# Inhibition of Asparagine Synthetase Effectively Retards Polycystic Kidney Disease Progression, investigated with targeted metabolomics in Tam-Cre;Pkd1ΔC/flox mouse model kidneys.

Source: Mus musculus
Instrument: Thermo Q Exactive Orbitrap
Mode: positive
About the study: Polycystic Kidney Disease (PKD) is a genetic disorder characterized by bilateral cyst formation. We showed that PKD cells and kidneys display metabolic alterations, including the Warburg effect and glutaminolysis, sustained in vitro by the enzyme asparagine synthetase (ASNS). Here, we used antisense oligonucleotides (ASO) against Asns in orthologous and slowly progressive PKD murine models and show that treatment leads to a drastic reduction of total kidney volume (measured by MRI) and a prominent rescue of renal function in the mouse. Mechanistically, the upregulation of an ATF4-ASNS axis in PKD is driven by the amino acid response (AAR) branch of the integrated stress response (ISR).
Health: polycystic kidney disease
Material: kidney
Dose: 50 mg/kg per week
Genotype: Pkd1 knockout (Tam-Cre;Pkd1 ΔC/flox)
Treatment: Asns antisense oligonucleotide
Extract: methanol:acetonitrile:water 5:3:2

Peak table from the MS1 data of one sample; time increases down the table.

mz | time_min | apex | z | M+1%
435.129 | 1.87 | 2.3e5 | - | -
186.112 | 1.87 | 2.2e5 | - | -
231.141 | 1.87 | 2.1e5 | - | -
288.633 | 1.87 | 1.8e5 | - | -
319.126 | 1.87 | 1.7e5 | - | -
406.207 | 1.87 | 1.5e5 | - | -
412.321 | 1.87 | 1.5e5 | - | -
259.096 | 1.87 | 1.2e5 | - | -
327.178 | 1.87 | 1.1e5 | - | -
300.217 | 1.87 | 1.1e5 | - | -
240.159 | 1.87 | 1.1e5 | - | -
385.147 | 1.87 | 1.1e5 | - | -
346.168 | 1.87 | 1.1e5 | - | -
537.233 | 1.87 | 1.0e5 | - | -
304.121 | 1.87 | 1.0e5 | - | -
311.147 | 1.87 | 6.7e4 | - | -
539.249 | 1.88 | 1.5e6 | 1 | 28
174.112 | 1.88 | 1.1e6 | - | -
98.014 | 1.88 | 3.0e5 | - | -
226.119 | 1.88 | 2.5e5 | - | -
237.116 | 1.88 | 2.1e5 | - | -
411.163 | 1.88 | 1.9e5 | - | -
267.074 | 1.88 | 1.8e5 | - | -
112.520 | 1.88 | 1.8e5 | - | -
542.322 | 1.88 | 1.8e5 | - | -
265.165 | 1.88 | 1.5e5 | - | -
322.132 | 1.88 | 1.5e5 | - | -
370.150 | 1.88 | 1.2e5 | - | -
239.128 | 1.88 | 1.2e5 | - | -
269.138 | 1.88 | 1.2e5 | - | -
188.038 | 1.88 | 9.3e4 | - | -
116.107 | 1.88 | 6.8e4 | - | -
258.170 | 1.88 | 6.7e4 | - | -
218.139 | 1.88 | 6.6e5 | - | -
247.108 | 1.88 | 5.0e5 | - | -
115.964 | 1.88 | 4.3e5 | - | -
287.146 | 1.88 | 4.0e5 | - | -
318.137 | 1.88 | 3.9e5 | - | -
546.355 | 1.88 | 3.5e5 | 1 | 32
118.528 | 1.88 | 3.3e5 | - | -
304.158 | 1.88 | 2.6e5 | - | -
251.131 | 1.88 | 2.0e5 | - | -
494.812 | 1.88 | 1.7e5 | - | -
223.169 | 1.88 | 1.6e5 | - | -
68.993 | 1.88 | 1.4e5 | - | -
399.163 | 1.88 | 1.3e5 | - | -
129.091 | 1.88 | 1.1e5 | - | -
295.151 | 1.88 | 1.0e5 | - | -
383.204 | 1.88 | 9.1e4 | - | -
397.183 | 1.88 | 7.5e4 | - | -
113.964 | 1.89 | 1.3e6 | - | -
273.167 | 1.89 | 8.2e5 | 1 | 12
252.159 | 1.89 | 6.1e5 | - | -
251.185 | 1.89 | 5.1e5 | 1 | 11
373.274 | 1.89 | 3.4e5 | - | -
347.185 | 1.89 | 2.7e5 | - | -
336.148 | 1.89 | 2.0e5 | - | -
112.528 | 1.89 | 1.7e5 | - | -
402.285 | 1.89 | 1.7e5 | - | -
355.263 | 1.89 | 1.4e5 | - | -
391.284 | 1.89 | 1.2e5 | - | -
241.143 | 1.89 | 1.1e5 | - | -
267.195 | 1.89 | 1.1e5 | - | -
358.130 | 1.89 | 8.3e4 | - | -
255.207 | 1.89 | 8.3e4 | - | -
177.127 | 1.89 | 7.2e4 | - | -
512.822 | 1.89 | 7.0e4 | - | -
135.117 | 1.89 | 7.0e4 | - | -
292.152 | 1.89 | 6.7e4 | - | -
137.133 | 1.89 | 1.2e6 | 1 | 8
188.201 | 1.89 | 6.6e5 | - | -
127.112 | 1.89 | 4.5e5 | - | -
281.150 | 1.89 | 2.5e5 | - | -
81.070 | 1.89 | 2.3e5 | - | -
284.058 | 1.89 | 2.0e5 | - | -
172.956 | 1.89 | 1.2e5 | - | -
303.132 | 1.89 | 1.1e5 | - | -
116.524 | 1.89 | 1.1e5 | - | -
256.154 | 1.89 | 1.1e5 | - | -
289.157 | 1.89 | 9.4e4 | - | -
365.205 | 1.89 | 9.0e4 | - | -
111.969 | 1.89 | 8.6e4 | - | -
293.136 | 1.89 | 6.9e4 | - | -
237.149 | 1.89 | 9.1e5 | 1 | 15
425.215 | 1.89 | 5.8e5 | 1 | 24
111.519 | 1.89 | 5.4e5 | - | -
434.238 | 1.89 | 3.2e5 | - | -
439.194 | 1.89 | 3.2e5 | - | -
181.086 | 1.89 | 3.0e5 | - | -
441.246 | 1.89 | 2.2e5 | - | -
117.960 | 1.89 | 1.7e5 | - | -
358.259 | 1.89 | 1.7e5 | - | -
308.147 | 1.89 | 1.5e5 | - | -
636.387 | 1.89 | 1.2e5 | - | -
312.217 | 1.89 | 9.7e4 | - | -
255.232 | 1.89 | 8.2e4 | - | -
301.027 | 1.89 | 7.9e4 | - | -
185.983 | 1.89 | 7.5e4 | - | -
243.088 | 1.89 | 6.8e4 | - | -
283.263 | 1.89 | 6.6e4 | - | -
